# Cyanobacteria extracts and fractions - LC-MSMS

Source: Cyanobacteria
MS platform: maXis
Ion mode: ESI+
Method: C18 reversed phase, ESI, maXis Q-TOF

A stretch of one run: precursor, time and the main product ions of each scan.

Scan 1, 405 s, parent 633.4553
  ProductMz rel_int (%)
=======================
   149.1096           1
   503.2402           1
   505.2563           1
   516.2148           2
   517.2159           1
   518.2278           1
   520.2121           1
   543.2060           1
   544.2095          11
   545.2124           5
   546.2239           9
   547.2277           1
   548.2042           6
   549.2085           2
   550.2199           4
   551.2217           1
   557.2161           1
   558.2208           1
   559.2327           1
   575.2244           2
   576.2358           1
   577.2427           1
   631.4203           3
   633.4550         100

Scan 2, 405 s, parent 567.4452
  ProductMz rel_int (%)
=======================
    81.0406          14
    85.0712          34
    89.0307         100
   105.0450          13
   107.0584          20
   109.0753          21
   119.0602          49
   121.0752          16
   133.0626          78
   135.0584          13
   135.0936          21
   145.0781          64
   147.0985          20
   157.0803          35
   159.0950          29
   169.0804          30
   171.0970          14
   173.1131          20
   175.1281          20
   177.0931          63
   183.0985          16
   195.0986          14
   197.1139          37
   205.1393          17
   209.1172          16
   211.1322          36
   221.1202          34
   223.1317          14
   327.1923          18
   507.2344          16
   523.4178          33
   524.4207          14
   534.2626          21
   564.3602          24
   565.2792          26
   565.3976          48

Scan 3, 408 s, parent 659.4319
  ProductMz rel_int (%)
=======================
   109.0750         100
   110.0774          11
   119.0601          20
   121.0758          13
   131.0623          11
   133.0774          15
   135.0577          31
   137.0725          12
   143.0614          10
   145.0787          22
   147.0585          38
   149.0738          23
   157.0794          26
   159.0596          20
   159.0964          14
   161.0750          22
   171.0967          23
   173.0764          12
   173.1127          18
   183.0972          13
   185.1131          15
   195.0976          17
   197.1146          21
   199.1296          23
   209.1144          14
   211.1313          15
   213.1109          30
   215.1255          10
   221.1156          12
   223.1316          14
   225.1113          12
   237.1481          12
   249.1496          12
   251.1642          12
   263.1676          10
   657.4338          11

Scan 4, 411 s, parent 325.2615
  ProductMz rel_int (%)
=======================
    72.0513           3
    81.0400           4
    83.0555           2
    85.9957           3
    93.0422           3
    95.0572           4
    97.0385           3
   107.0594           2
   110.0713           2
   117.0447           2
   125.0329           2
   134.0732           2
   135.0918           3
   139.0534           2
   142.0631          47
   143.0647           3
   148.0912           2
   159.0968           3
   171.0995           4
   220.0724           2
   225.0663           2
   225.1439           2
   227.0893           2
   233.0613           2
   235.0879           3
   236.0782           3
   242.0799           2
   249.0912           2
   250.1987           2
   251.1915           2
   281.0135           2
   285.2135           2
   325.2621         100

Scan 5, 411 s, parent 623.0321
  ProductMz rel_int (%)
=======================
   289.9305           3
   331.9438           7
   351.9522           6
   393.9637          14
   413.9696          10
   415.9674           8
   455.9837          13
   457.9781           5
   475.9905          16
   477.9857          25
   540.0037          72
   541.0068           7
   558.0154          22
   623.0319         100

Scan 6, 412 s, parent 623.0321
  ProductMz rel_int (%)
=======================
   289.9314           4
   331.9456           7
   351.9509           5
   393.9633          14
   413.9688          11
   415.9658           9
   455.9841          12
   457.9795           4
   475.9903          15
   477.9853          28
   540.0039          74
   541.0074           8
   558.0148          24
   623.0311         100

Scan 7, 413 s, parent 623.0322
  ProductMz rel_int (%)
=======================
   289.9310           5
   331.9432           9
   351.9510           6
   353.9477           4
   373.9552           4
   393.9637          16
   413.9691          12
   415.9657          12
   455.9838          15
   457.9791           5
   475.9896          18
   477.9851          28
   478.9859           4
   540.0041          79
   541.0058           8
   558.0148          24
   623.0319         100

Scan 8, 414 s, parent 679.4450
  ProductMz rel_int (%)
=======================
    95.0573           1
   115.0592           2
   133.0640           1
   149.1128           1
   167.1237           2
   185.1346           1
   239.2217           4
   240.2274           1
   241.1670           2
   259.1772          25
   260.1790           3
   277.2074           1
   313.2640          18
   314.2664           3
   331.2745           1
   357.1893           1
   397.3354           2
   497.4167          18
   498.4184           5
   499.4249           1
   527.3171           3
   563.2922           2
   564.3009           1
   594.1672           1
   597.4744           2
   603.3776           4
   604.3802           2
   607.2919           2
   623.3137           1
   649.3032           2
   656.4070           1
   663.4014           1
   676.4468           1
   677.0994           2
   677.4810           9
   679.4436         100

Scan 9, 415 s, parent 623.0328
  ProductMz rel_int (%)
=======================
   269.9242           4
   289.9317           6
   329.9476           4
   331.9441          10
   351.9514           7
   353.9460           4
   373.9584           4
   393.9649          21
   413.9720          10
   415.9666          12
   455.9829          17
   457.9790           5
   475.9901          22
   477.9859          32
   478.9847           4
   540.0045          84
   541.0084          11
   558.0162          30
   623.0325         100

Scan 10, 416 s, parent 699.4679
  ProductMz rel_int (%)
=======================
   133.0625           1
   149.1094           1
   167.1242           1
   183.0446           1
   243.0758           1
   259.1745           1
   313.2675           2
   383.2486           4
   384.2496           1
   385.2676           1
   421.2414           1
   443.2211          15
   444.2266           4
   497.3037           5
   498.3096           2
   537.4124           1
   585.2676           1
   696.3918           1
   696.4651           1
   697.4092           1
   697.4473           1
   697.5017           1
   699.4671         100

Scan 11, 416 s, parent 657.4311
  ProductMz rel_int (%)
=======================
    89.0319           1
   107.0585           1
   109.0748           2
   115.0580           1
   119.0625           1
   133.0615           1
   155.0899           1
   161.0768           1
   209.1183           1
   341.1846           1
   345.2071           1
   388.3163           1
   559.3641           1
   576.3905           2
   577.3929           1
   578.3942           1
   579.2166           1
   654.3337           1
   654.4247           1
   654.5171           1
   654.6056           3
   654.8910           1
   655.3177           1
   655.4246           3
   655.6021           1
   657.4304         100

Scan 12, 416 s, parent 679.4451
  ProductMz rel_int (%)
=======================
    81.0407           2
    83.0565           2
    85.0706           1
    93.0415           1
    95.0571           2
    97.0743           2
   109.0742           2
   115.0611           2
   149.1105           9
   165.1434           1
   167.1227           7
   185.1339           3
   221.2142           1
   239.2220          26
   240.2251           4
   241.1667           6
   257.2325           2
   259.1774         100
   260.1812          16
   265.2471           1
   313.2634          86
   314.2672          18
   315.2728           2
   331.2791           4
   359.2100           1
   379.3241           1
   380.3211           1
   383.2480           2
   397.3369           3
   497.4166          71
   498.4186          21
   499.4191           5
   649.3033           1
   677.0962           6
   677.4804          10
   679.4434          79

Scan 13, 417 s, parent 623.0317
  ProductMz rel_int (%)
=======================
   269.9232           4
   289.9323           6
   290.9170           4
   331.9440          10
   351.9524           6
   373.9563           4
   393.9647          17
   413.9719          11
   415.9660          11
   455.9828          16
   457.9788           5
   475.9905          17
   477.9858          30
   540.0044          83
   541.0070           9
   558.0159          26
   559.0222           4
   623.0320         100

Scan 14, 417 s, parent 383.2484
  ProductMz rel_int (%)
=======================
    67.0215           6
    95.0595           7
    97.0755           6
   105.0433         100
   106.0456           6
   107.0570           5
   109.0761           6
   116.0261          10
   118.0593           5
   121.0776          10
   122.0722          13
   129.0458           5
   131.0562           5
   133.0785           8
   148.0548           5
   149.1122          14
   154.9821           4
   159.0963           5
   169.0790           7
   171.0957           5
   179.0679           4
   183.0955           6
   187.1249           4
   194.0913           7
   197.1117           5
   209.1189          12
   214.1120           4
   218.1350           5
   223.1331           7
   227.1362           5
   236.0831           4
   241.1438           5
   267.1606           4
   341.1962           7
   364.2980           7
   383.2494          21

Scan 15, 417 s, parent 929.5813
  ProductMz rel_int (%)
=======================
   120.0562           7
   150.0708          23
   187.1058          13
   188.1048           4
   215.1018          22
   243.0991          55
   244.1010          10
   277.1439           4
   282.2671          12
   295.1525          10
   308.1155           6
   375.2923          33
   376.3007           4
   392.1514           7
   393.3030          11
   420.1859         100
   421.1900          26
   423.3304           6
   451.3246           6
   506.3675           3
   558.4251          16
   566.5488           4
   617.4017           6
   628.4077           3
   635.4166           9
   636.4260           4
   669.4579           9
   812.5023          13
   813.5231           4
   883.5778           4
   911.5676          69
   912.5711          48
   913.5832          12
   925.6473           7
   926.6469           5
   927.6483           5

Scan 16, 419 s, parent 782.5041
  ProductMz rel_int (%)
=======================
    89.0315           1
   133.0626           2
   144.0534           1
   166.0688           1
   177.0900           1
   184.0541           3
   188.0837           1
   377.2105           1
   429.8412           1
   761.5839           1
   779.5502           7
   780.0214           1
   780.5480           5
   782.5037         100

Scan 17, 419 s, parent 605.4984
  ProductMz rel_int (%)
=======================
    81.0399          14
    83.0561          25
    95.0575          31
    97.0735          46
   105.0421           6
   109.0747          33
   111.0908          54
   123.0912          31
   125.1069          22
   137.1078          13
   139.1268          21
   145.0802           5
   148.0609           6
   149.1107           7
   151.0538           6
   151.1259          18
   165.1448           8
   171.0970           5
   173.1116           7
   179.1585           8
   181.1779           6
   221.2091           6
   345.2342           8
   357.1969          15
   389.4074          16
   407.4189          43
   408.4198          15
   489.2227           9
   529.3553          10
   546.2294           6
   548.2371          51
   549.2449          29
   550.2599          12
   565.2468           8
   602.4224           8
   603.4420         100

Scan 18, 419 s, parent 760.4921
  ProductMz rel_int (%)
=======================
    89.0313           1
   133.0628           2
   140.0449           1
   144.0548           1
   166.0696           1
   177.0928           1
   184.0529           1
   188.0849           1
   221.1234           1
   333.1776           1
   757.4858           1
   757.6447           1
   758.0092           1
   758.5113           1
   758.5978           1
   758.6442           1
   760.4899         100

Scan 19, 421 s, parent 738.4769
  ProductMz rel_int (%)
=======================
    89.0307           1
   133.0628           1
   144.0539           1
   166.0707           1
   177.0922           1
   735.5259           7
   735.9979           1
   736.5270           4
   736.6123           3
   738.4767         100

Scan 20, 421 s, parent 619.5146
  ProductMz rel_int (%)
=======================
   269.9249           4
   287.9360           3
   289.9308           6
   290.9163           4
   291.9263           4
   311.9373           3
   331.9444           8
   333.9391           4
   351.9498           7
   353.9474           5
   373.9560           4
   393.9635          20
   413.9720          13
   415.4240           4
   415.9664          13
   433.4344          10
   455.9830          18
   457.9787           6
   474.2375           4
   475.9909          20
   477.9859          37
   478.9784           4
   515.2427           5
   531.2387          14
   540.0042         100
   541.0079           8
   543.1996           7
   547.2311          11
   549.2485          13
   550.2597           3
   558.0151          34
   559.2325          11
   591.2589          21
   592.2610           5
   617.2385          11
   617.4598          41

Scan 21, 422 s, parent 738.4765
  ProductMz rel_int (%)
=======================
    89.0306           1
   133.0618           2
   144.0541           1
   166.0680           1
   177.0931           1
   188.0828           1
   232.1130           1
   299.0521           1
   333.1774           1
   377.2098           1
   474.3698           1
   685.5289           3
   694.4440           1
   701.4919           1
   735.5264          26
   736.0039           1
   736.5265          14
   736.6142          11
   738.4764         100

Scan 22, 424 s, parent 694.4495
  ProductMz rel_int (%)
=======================
    89.0312           1
   133.0629           1
   144.0546           1
   166.0694           1
   177.0933           1
   188.0842           1
   691.4995           5
   692.5009           2
   694.4488         100

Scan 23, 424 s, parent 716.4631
  ProductMz rel_int (%)
=======================
    85.0717           1
    89.0300           1
   133.0613           2
   141.1415           1
   144.0524           1
   166.0707           1
   177.0913           1
   184.0533           2
   210.0985           2
   233.1635           1
   243.1077           1
   501.3411           1
   577.5217           1
   639.4761           1
   647.4677           1
   650.4205           4
   650.9243           1
   651.4207           1
   658.9075           1
   672.4378           4
   672.9354           2
   673.4331           1
   679.4635           1
   680.4311           2
   681.4091           1
   683.4187           1
   690.4054           1
   690.9037           1
   705.9651           1
   713.3931           1
   713.4551           2
   713.5267           2
   714.4508           1
   714.5211           3
   716.4622         100

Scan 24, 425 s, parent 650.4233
  ProductMz rel_int (%)
=======================
    89.0306           1
   133.0628           1
   144.0546           1
   166.0695           1
   177.0925           1
   521.2508           1
   538.2554           4
   539.2619           2
   549.2477           1
   565.2437           2
   566.2508           2
   567.2578           1
   609.3054           1
   611.2500           4
   612.2512           1
   635.2856           1
   647.4707           4
   648.4730           2
   650.4222         100

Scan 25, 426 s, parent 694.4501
  ProductMz rel_int (%)
=======================
    89.0317           1
   133.0627           3
   339.1834          13
   339.2758           2
   340.1856           3
   341.1989           1
   357.1952           3
   377.2076           1
   379.3112           7
   380.3163           3
   395.2816           2
   401.2960           2
   413.2883           4
   431.3031           2
   521.2208           2
   537.2188           2
   565.2175           1
   593.2148           1
   604.5402           2
   605.5109           3
   606.5201           2
   628.4050           3
   636.2639           1
   650.4318           2
   650.9246           3
   653.2645           2
   665.3032           2
   691.3146           6
   691.4963           8
   691.6099           1
   692.2552           2
   692.3179           4
   692.4546           5
   692.5034           5
   692.5853           3
   694.4493         100

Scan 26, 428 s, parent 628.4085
  ProductMz rel_int (%)
=======================
    89.0309           1
   133.0629           1
   144.0545           1
   177.0918           1
   546.2286           1
   559.1293           6
   560.1326           3
   561.1273           3
   562.1240           1
   581.1152           1
   625.0426           1
   625.3985           1
   628.4092         100

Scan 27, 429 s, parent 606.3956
  ProductMz rel_int (%)
=======================
   133.0614           1
   144.0553           1
   177.0926           1
   550.2582           1
   603.3871           1
   606.3951         100

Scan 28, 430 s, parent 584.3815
  ProductMz rel_int (%)
=======================
   133.0619           1
   144.0546           1
   223.0481           2
   299.0517           1
   301.0467           1
   355.0607           3
   356.0617           1
   357.0587           1
   371.0930           2
   372.0933           1
   549.2496           3
   550.2520           2
   581.2762           4
   581.3761           1
   582.2775           3
   584.3813         100

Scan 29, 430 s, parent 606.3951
  ProductMz rel_int (%)
=======================
    89.0324           1
   133.0616           2
   289.0405           1
   355.0695           1
   450.2347           1
   463.2108           3
   477.2253           3
   478.2315           4
   479.2421           1
   492.2531           1
   521.2189           2
   529.3500           3
   533.2504           2
   535.2340           1
   536.2381           3
   544.0878           1
   549.2523           1
   550.2554          82
   551.2597          23
   552.2544           1
   559.1131           1
   560.1172           1
   561.1152           1
   565.2792           2
   591.2592           1
   603.3853           1
   603.4470           2
   604.4004           1
   604.4533           1
   606.3947         100

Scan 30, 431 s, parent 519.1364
  ProductMz rel_int (%)
=======================
    73.0159           8
    91.0289           3
   147.0436          16
   148.0447           2
   149.0228          35
   150.0243           4
   167.0352          31
   168.0361           4
   207.0155           3
   221.0683           6
   223.0476           5
   225.0272          12
   226.0292           3
   239.0804          12
   265.0073           4
   266.9872           2
   281.0389          40
   282.0399          13
   283.0222          11
   284.0178           2
   299.0504         100
   300.0515          27
   301.0483          14
   302.0490           2
   326.9559          11
   327.9568           3
   328.9555           2
   341.0092           4
   344.9675          29
   345.9679           8
   346.9659           5
   359.0198          10
   360.0203           3
   415.0306          10
   416.0317           4
   417.0259           3
